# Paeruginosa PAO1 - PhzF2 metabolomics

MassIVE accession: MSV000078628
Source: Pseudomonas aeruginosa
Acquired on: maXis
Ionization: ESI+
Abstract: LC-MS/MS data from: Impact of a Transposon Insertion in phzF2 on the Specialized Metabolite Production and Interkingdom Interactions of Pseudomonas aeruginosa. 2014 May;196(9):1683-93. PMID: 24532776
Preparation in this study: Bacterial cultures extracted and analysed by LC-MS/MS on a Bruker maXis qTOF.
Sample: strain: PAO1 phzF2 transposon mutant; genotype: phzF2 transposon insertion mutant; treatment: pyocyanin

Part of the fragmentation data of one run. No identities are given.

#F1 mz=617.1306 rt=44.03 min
very strong (50-100%): 617.131
weak (0-4%): 146.984 158.965 223.063 225.049 282.068 284.048 300.089 301.074 326.317 356.086 357.077 364.277 391.315 475.330 481.264 546.667 615.595

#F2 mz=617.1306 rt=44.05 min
very strong (50-100%): 617.128
medium (4-15%): 226.954 301.072 355.080
weak (0-4%): 158.970 168.075 215.104 226.048 257.272 265.974 276.961 297.081 423.287 464.511 600.453 602.491 609.834 615.442

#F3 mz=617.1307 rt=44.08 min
very strong (50-100%): 617.130
weak (0-4%): 158.965 227.044 231.001 268.003 268.998 281.944 283.057 301.060 329.250 345.254 357.073 358.073 392.311 481.274 573.444 614.207 615.326

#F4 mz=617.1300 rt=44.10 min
very strong (50-100%): 617.130
weak (0-4%): 207.062 223.069 224.070 225.061 226.044 226.957 282.068 299.067 301.058 313.183 356.065 359.067 431.087 481.267 482.277

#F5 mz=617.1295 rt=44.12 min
very strong (50-100%): 617.130
weak (0-4%): 113.129 223.060 226.956 227.953 235.968 255.203 286.015 295.143 298.105 301.062 301.220 356.072 401.959 481.269 482.280 598.515 615.431

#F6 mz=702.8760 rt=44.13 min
very strong (50-100%): 226.956
medium (4-15%): 158.968 294.942 362.931 430.920
weak (0-4%): 158.991 191.074 223.070 227.005 227.959 228.964 295.112 295.946 299.062 318.203 357.079 381.256 499.907

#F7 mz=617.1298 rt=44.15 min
very strong (50-100%): 617.131
medium (4-15%): 482.262
weak (0-4%): 158.968 183.141 224.070 225.062 226.056 226.950 227.050 255.136 265.969 299.078 300.061 330.869 356.085 424.868 457.952 615.603

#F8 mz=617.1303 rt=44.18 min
very strong (50-100%): 617.129
medium (4-15%): 158.964 223.076
weak (0-4%): 135.000 225.056 226.050 226.954 257.150 291.156 298.088 300.075 301.063 302.069 375.081 547.523 549.381 550.365 553.246

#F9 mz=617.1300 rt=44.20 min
very strong (50-100%): 617.128
medium (4-15%): 281.055
weak (0-4%): 226.960 265.966 286.015 300.076 301.056 359.078 481.277 485.335 553.391 615.388 615.584

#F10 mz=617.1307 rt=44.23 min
very strong (50-100%): 617.128
medium (4-15%): 301.071 357.076 481.273
weak (0-4%): 129.991 227.065 263.206 268.050 283.052 299.067 300.083 305.139 356.076 358.073 366.912 489.281

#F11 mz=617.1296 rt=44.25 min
very strong (50-100%): 617.131
medium (4-15%): 282.054 301.064 481.273 482.281
weak (0-4%): 128.147 135.007 158.967 223.067 256.271 265.966 295.190 343.232 357.061 415.291 548.370 614.330 615.129

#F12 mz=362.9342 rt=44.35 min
very strong (50-100%): 158.967
strong (15-50%): 226.955
medium (4-15%): 90.979 108.053 149.028 150.030 163.076 167.043 191.008 213.012 243.102 294.949 301.102 301.216 305.128 307.125 361.189 361.384

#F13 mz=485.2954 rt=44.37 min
very strong (50-100%): 485.297
strong (15-50%): 177.096
medium (4-15%): 105.037 107.972 123.047 145.966 178.097 195.139 345.140 357.193 363.254 364.266 385.244 386.250 411.309 482.289 483.252 483.279

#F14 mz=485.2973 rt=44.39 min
very strong (50-100%): 485.296
strong (15-50%): 177.094
medium (4-15%): 105.038 129.074 237.112 316.167 329.182 341.274 345.134 349.195 363.252 385.235 457.280 482.272 482.815 483.353 483.396
weak (0-4%): 482.391

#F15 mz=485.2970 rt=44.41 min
very strong (50-100%): 485.299
strong (15-50%): 177.093
medium (4-15%): 105.037 129.991 178.093 217.100 302.142 306.175 309.209 331.158 341.272 346.149 351.243 364.281 385.199 385.242 482.266 483.272

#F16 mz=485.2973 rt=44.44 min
very strong (50-100%): 485.297
strong (15-50%): 177.096
medium (4-15%): 123.046 178.098 345.138
weak (0-4%): 105.039 158.971 221.127 309.211 329.177 341.280 349.176 367.289 382.414 467.378 482.273 482.343 483.321

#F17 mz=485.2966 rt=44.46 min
very strong (50-100%): 485.297
strong (15-50%): 177.094
medium (4-15%): 315.168 316.174 321.143 345.138 346.149 349.189 358.197 363.269 385.242 421.242 443.314 482.273 482.390 483.278 483.355 483.396

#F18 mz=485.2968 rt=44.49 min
very strong (50-100%): 485.296
strong (15-50%): 177.093
medium (4-15%): 105.038 118.979 178.092 179.100 315.166 315.210 341.279 345.136 349.189 361.270 363.261 418.340 482.279 483.280
weak (0-4%): 441.303 442.292

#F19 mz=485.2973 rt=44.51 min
very strong (50-100%): 485.296
strong (15-50%): 177.094
medium (4-15%): 105.034 169.036 171.105 178.097 254.165 332.183 341.268 349.190 363.253 397.265 421.236 482.271 483.299 483.374
weak (0-4%): 442.315

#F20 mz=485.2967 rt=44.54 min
very strong (50-100%): 485.295
strong (15-50%): 177.096 482.280
medium (4-15%): 105.037 145.962 178.093 202.048 231.088 345.134 345.176 353.273 385.219 385.383 409.223 421.242 483.288

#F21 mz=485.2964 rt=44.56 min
very strong (50-100%): 485.294
strong (15-50%): 177.098
medium (4-15%): 62.924 105.036 158.969 309.209 329.056 329.175 349.172 349.197 350.189 363.256 370.271 385.235 417.344 482.271 483.289 483.377

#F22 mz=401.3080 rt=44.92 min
very strong (50-100%): 401.309
medium (4-15%): 129.990 165.058 205.164 283.275 299.201 311.297 340.363 399.275 399.319

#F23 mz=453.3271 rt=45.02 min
very strong (50-100%): 453.325
medium (4-15%): 121.065 249.059

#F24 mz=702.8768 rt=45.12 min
very strong (50-100%): 226.956
strong (15-50%): 158.967 294.945
medium (4-15%): 227.960 362.931 430.921
weak (0-4%): 135.006 160.968 228.962 265.141 301.216 371.098 432.951 435.201 438.203 498.914 567.925 570.415

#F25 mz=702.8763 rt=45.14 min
very strong (50-100%): 226.956
strong (15-50%): 158.967
medium (4-15%): 294.945 362.935 430.921
weak (0-4%): 90.976 116.081 187.115 227.959 228.964 252.886 295.949 296.997 356.068 363.941 498.920 503.314 637.486

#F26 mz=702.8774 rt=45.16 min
very strong (50-100%): 226.956
strong (15-50%): 158.966 294.946 362.931
medium (4-15%): 227.963 430.922
weak (0-4%): 90.979 159.976 201.094 229.020 244.166 262.181 296.946 343.140 363.940 364.943 498.920 657.312

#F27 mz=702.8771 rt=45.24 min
very strong (50-100%): 226.956
strong (15-50%): 158.967 294.944 362.933
medium (4-15%): 90.978 227.958 228.959 430.928 498.898
weak (0-4%): 177.121 197.071 244.962 295.946 363.941 364.949 516.912 547.439 565.289

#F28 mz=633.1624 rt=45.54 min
very strong (50-100%): 226.952
strong (15-50%): 158.964
medium (4-15%): 294.938 362.923
weak (0-4%): 90.979 135.012 223.062 227.955 228.958 298.082 302.064 350.994 356.076 357.067 359.055 430.913 431.085 605.236

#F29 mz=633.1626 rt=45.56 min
very strong (50-100%): 226.952
strong (15-50%): 158.965
medium (4-15%): 227.954 281.058 294.939 356.072 357.062
weak (0-4%): 224.063 228.962 281.238 283.055 301.069 303.053 355.074 361.283 362.929 371.094 624.515

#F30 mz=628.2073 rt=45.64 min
very strong (50-100%): 223.064 355.071
strong (15-50%): 299.062 356.072 357.069 359.030 371.103
medium (4-15%): 224.066 225.045 267.000 281.051 285.010 297.084 300.064 301.059 341.017 372.103 429.088

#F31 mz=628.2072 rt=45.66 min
very strong (50-100%): 355.071
strong (15-50%): 223.064 285.009 299.063 356.072 357.069 359.029 371.101
medium (4-15%): 224.065 225.045 267.001 281.052 297.083 300.063 341.021 360.035 372.100 429.090

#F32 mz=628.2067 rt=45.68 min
very strong (50-100%): 355.070
strong (15-50%): 223.064 299.062 356.072 357.069 359.030 371.102
medium (4-15%): 224.064 225.045 267.000 281.050 285.010 297.083 300.062 360.028 372.103 373.094 429.088

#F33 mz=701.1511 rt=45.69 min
very strong (50-100%): 226.952 633.150 634.153
strong (15-50%): 211.019 285.039 467.102 468.104 541.118 635.148 636.146 655.131 656.137 657.124
medium (4-15%): 137.002 158.964 294.937 362.929 542.118

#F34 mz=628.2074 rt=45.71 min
very strong (50-100%): 355.070
strong (15-50%): 223.064 299.062 356.070 357.069 371.101
medium (4-15%): 224.064 225.046 266.999 281.051 285.010 297.081 300.063 341.018 359.031 372.102 373.090 429.090

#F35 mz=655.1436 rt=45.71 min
very strong (50-100%): 211.019 467.102
strong (15-50%): 285.037 468.099 469.096 541.120 542.122 655.135
medium (4-15%): 137.004 286.042 287.032 359.053 393.084 433.080 615.144 616.137 617.139 653.116

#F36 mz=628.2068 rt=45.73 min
very strong (50-100%): 223.063 355.071
strong (15-50%): 281.051 285.009 299.062 356.070 357.069 359.029 371.102
medium (4-15%): 224.064 225.047 267.000 297.084 300.062 341.019 372.101 429.089 430.088

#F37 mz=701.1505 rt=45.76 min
very strong (50-100%): 633.148 634.151
strong (15-50%): 211.019 226.952 285.036 467.102 541.119 542.123 635.150 636.145 655.128 656.131 657.131
medium (4-15%): 294.938 359.053 468.104 469.100 658.128

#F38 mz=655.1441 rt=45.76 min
very strong (50-100%): 211.020 467.101 468.104 541.117
strong (15-50%): 137.000 212.022 285.037 433.086 469.097 470.101 542.123 543.122
medium (4-15%): 213.018 223.068 286.040 359.060 393.084 615.134

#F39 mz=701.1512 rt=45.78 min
very strong (50-100%): 211.019 633.150 634.151
strong (15-50%): 226.951 285.038 467.103 541.118 635.148 655.129 656.136
medium (4-15%): 294.938 359.054 362.923 468.104 469.101 542.123 636.149 657.132

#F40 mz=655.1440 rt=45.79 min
very strong (50-100%): 211.021 467.102 541.119
strong (15-50%): 212.019 213.017 285.038 433.073 468.102 469.099 470.106 507.109 542.124 543.120 615.147
medium (4-15%): 286.045 371.104 393.088 616.136

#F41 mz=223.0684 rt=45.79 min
very strong (50-100%): 191.001 209.013
strong (15-50%): 178.962 192.002 207.034
medium (4-15%): 135.009 162.971 175.982 178.989 180.980 189.027 193.003 194.997 196.036 207.000 208.031 210.011 211.014

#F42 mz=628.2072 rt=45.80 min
very strong (50-100%): 355.070
strong (15-50%): 223.064 285.010 299.062 356.071 357.068 371.101
medium (4-15%): 149.045 224.064 225.045 267.000 281.050 297.083 358.067 359.029 372.102 429.089 430.090

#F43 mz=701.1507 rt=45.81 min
very strong (50-100%): 211.019 226.952 633.149 634.150 635.148
strong (15-50%): 285.037 362.926 467.100 541.121 655.132 656.130 657.134
medium (4-15%): 294.938 468.101 542.125 543.113 636.146 658.124

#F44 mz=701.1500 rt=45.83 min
very strong (50-100%): 211.018 226.951 633.150 634.150
strong (15-50%): 158.967 294.938 467.100 468.104 541.124 635.150 636.146 655.131 656.136 657.129
medium (4-15%): 212.021 285.036 362.926 542.116

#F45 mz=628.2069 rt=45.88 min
very strong (50-100%): 223.064 355.069
strong (15-50%): 224.066 267.002 281.052 285.009 297.082 299.061 356.073 357.067 358.065 359.029 371.098 429.089
medium (4-15%): 283.053 301.059 360.030 372.103

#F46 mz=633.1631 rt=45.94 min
very strong (50-100%): 226.951
strong (15-50%): 158.964
medium (4-15%): 90.974 294.937 299.068 355.070 357.065 362.928 430.921
weak (0-4%): 223.066 225.052 227.949 239.110 263.190 356.067 372.100 375.335 631.577

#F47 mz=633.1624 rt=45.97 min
very strong (50-100%): 226.951
strong (15-50%): 158.964 294.941
medium (4-15%): 90.975 355.075 356.069 362.928
weak (0-4%): 154.992 169.048 227.955 228.956 301.141 343.019 362.965 373.089 397.266 430.915 630.347

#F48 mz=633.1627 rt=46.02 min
very strong (50-100%): 226.951
strong (15-50%): 158.964
medium (4-15%): 227.954 294.939 362.926
weak (0-4%): 118.969 137.113 141.085 228.959 250.169 272.250 334.197 356.066 357.063 397.284 430.914 561.355 631.432

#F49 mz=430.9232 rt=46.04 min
very strong (50-100%): 158.964
strong (15-50%): 90.978 226.954
medium (4-15%): 159.962 311.296 413.258 428.339 429.307

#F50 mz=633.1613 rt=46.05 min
very strong (50-100%): 226.951
strong (15-50%): 158.964
medium (4-15%): 227.954 294.941
weak (0-4%): 228.959 257.167 329.200 355.057 357.063 362.926 363.924 366.219 430.904 467.320 481.259 631.422

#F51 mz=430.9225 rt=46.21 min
very strong (50-100%): 158.964
strong (15-50%): 226.951
medium (4-15%): 149.021 159.964 160.967 180.978 189.108 213.095 293.108 295.947 428.346 429.327

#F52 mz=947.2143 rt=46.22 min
very strong (50-100%): 433.075 541.118 945.198
strong (15-50%): 226.950 434.076 467.099 507.091 542.110 615.141
medium (4-15%): 158.962 285.042 359.054 362.924 468.099 474.933 509.079 543.119 616.152

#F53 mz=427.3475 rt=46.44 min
very strong (50-100%): 158.964
strong (15-50%): 226.949 381.153 385.181
medium (4-15%): 176.975 311.295 386.255 388.188

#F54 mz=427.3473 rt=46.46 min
very strong (50-100%): 90.976 158.962
strong (15-50%): 226.950 385.223 392.280

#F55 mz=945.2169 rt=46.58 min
very strong (50-100%): 226.950 430.911 433.080 469.924 541.120 615.130
strong (15-50%): 129.982 270.852 359.058 362.927 401.936 467.101 470.930 474.931 498.897 507.100 673.911 702.863

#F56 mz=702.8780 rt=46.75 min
very strong (50-100%): 226.952
strong (15-50%): 158.965 294.940 362.926
medium (4-15%): 363.930 430.915
weak (0-4%): 227.958 229.958 295.000 485.207 633.138 660.300

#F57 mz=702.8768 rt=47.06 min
very strong (50-100%): 226.953
strong (15-50%): 158.966 294.941
medium (4-15%): 227.960 362.931 498.906
weak (0-4%): 90.977 141.115 265.974 297.072 311.262 335.212 363.934 430.919 453.977 479.303 565.292 699.066

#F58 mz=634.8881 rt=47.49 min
very strong (50-100%): 226.956
strong (15-50%): 158.967
medium (4-15%): 294.947 362.937 631.447 632.459 633.159
weak (0-4%): 90.983 160.972 226.998 227.957 295.945 296.993 299.132 314.194 321.265 430.925 585.453

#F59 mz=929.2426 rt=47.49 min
very strong (50-100%): 929.245
strong (15-50%): 371.110 372.105
medium (4-15%): 221.085 226.957 281.057 353.097 355.073 356.081 357.069 359.025 373.109 374.097 429.098 446.120 447.124 505.120 566.896

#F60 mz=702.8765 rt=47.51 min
very strong (50-100%): 226.956
strong (15-50%): 158.967 294.944 362.932 430.923
medium (4-15%): 227.954
weak (0-4%): 106.954 159.974 195.008 211.075 227.221 227.788 228.956 356.059 357.065 363.935 400.259 498.909

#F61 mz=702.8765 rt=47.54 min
very strong (50-100%): 226.957
strong (15-50%): 158.967 294.946 362.935
medium (4-15%): 227.960 228.960 363.931 430.917
weak (0-4%): 225.226 409.263 415.044 432.920 448.133 498.928 700.420

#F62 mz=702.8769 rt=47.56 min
very strong (50-100%): 226.956
strong (15-50%): 158.967 294.944 362.933
medium (4-15%): 227.959 228.962 430.922
weak (0-4%): 90.979 91.982 149.935 226.900 295.946 337.082 359.031 363.935 431.922 567.432 568.940

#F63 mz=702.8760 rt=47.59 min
very strong (50-100%): 226.956
strong (15-50%): 158.967 294.945 362.930
medium (4-15%): 430.926
weak (0-4%): 90.979 227.959 228.964 295.958 296.959 319.002 363.939 364.935 431.925 498.913 566.901 598.403 635.524

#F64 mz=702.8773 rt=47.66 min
very strong (50-100%): 226.957
strong (15-50%): 158.967 294.946 362.933
medium (4-15%): 227.955 430.925
weak (0-4%): 117.968 135.000 159.967 228.958 311.949 318.878 345.206 363.939 365.139 434.906 498.914 565.309

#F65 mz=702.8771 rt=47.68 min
very strong (50-100%): 226.956
strong (15-50%): 158.966
medium (4-15%): 227.960 294.945 362.932 430.926
weak (0-4%): 159.973 200.179 224.117 226.158 226.918 273.199 329.709 363.935 364.919 370.865 566.894 665.576

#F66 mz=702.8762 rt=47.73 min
very strong (50-100%): 226.956
strong (15-50%): 158.968 294.944
medium (4-15%): 227.958 362.933 430.925
weak (0-4%): 135.010 159.970 162.944 197.971 228.963 230.934 291.978 293.941 312.965 359.067 365.945 400.195

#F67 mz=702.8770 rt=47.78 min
very strong (50-100%): 226.956
strong (15-50%): 294.944 362.934
medium (4-15%): 158.968 430.921
weak (0-4%): 90.981 227.008 227.961 228.952 233.173 285.111 295.953 363.935 364.938 399.185 495.285 498.923 660.326

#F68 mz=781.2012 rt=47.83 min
very strong (50-100%): 781.203
medium (4-15%): 158.967 195.007 199.148 226.958 242.930 265.975 268.021 300.064 305.167 355.074 356.080 357.074 362.934 371.108 430.917 566.902 779.534

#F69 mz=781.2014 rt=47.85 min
very strong (50-100%): 781.202
medium (4-15%): 208.005 226.956 300.066 357.081 371.109 372.104 373.105 419.805 424.933 641.493
weak (0-4%): 158.968 195.006 223.071 230.161 294.945 299.087 430.090

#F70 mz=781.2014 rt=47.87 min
very strong (50-100%): 781.201
medium (4-15%): 195.011 208.000 226.954 298.086 355.074 357.075
weak (0-4%): 164.012 223.071 224.073 226.047 300.061 362.928 371.108 372.116 430.928 449.161 504.106

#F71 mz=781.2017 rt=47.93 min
very strong (50-100%): 781.203
medium (4-15%): 355.079 357.075
weak (0-4%): 195.003 223.072 283.052 299.074 300.068 301.066 356.078 361.025 371.111 372.108 373.108 430.097 431.096 446.133 498.916

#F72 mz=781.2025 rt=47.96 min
very strong (50-100%): 781.203
weak (0-4%): 223.070 226.953 282.053 285.014 298.091 299.064 355.077 356.079 357.077 371.108 373.102 374.106 375.111 430.098 431.097 447.132 505.122

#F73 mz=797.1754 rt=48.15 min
very strong (50-100%): 797.175
medium (4-15%): 158.965 160.973 195.004 208.004 226.954 359.060 362.933 467.109 498.915 541.130 794.508

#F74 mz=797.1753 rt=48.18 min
very strong (50-100%): 797.178
medium (4-15%): 106.954 184.981 195.006 195.064 198.970 226.955 359.069 467.093 526.294 541.129 549.129 624.872 687.556 752.782 795.420 795.498
weak (0-4%): 310.929
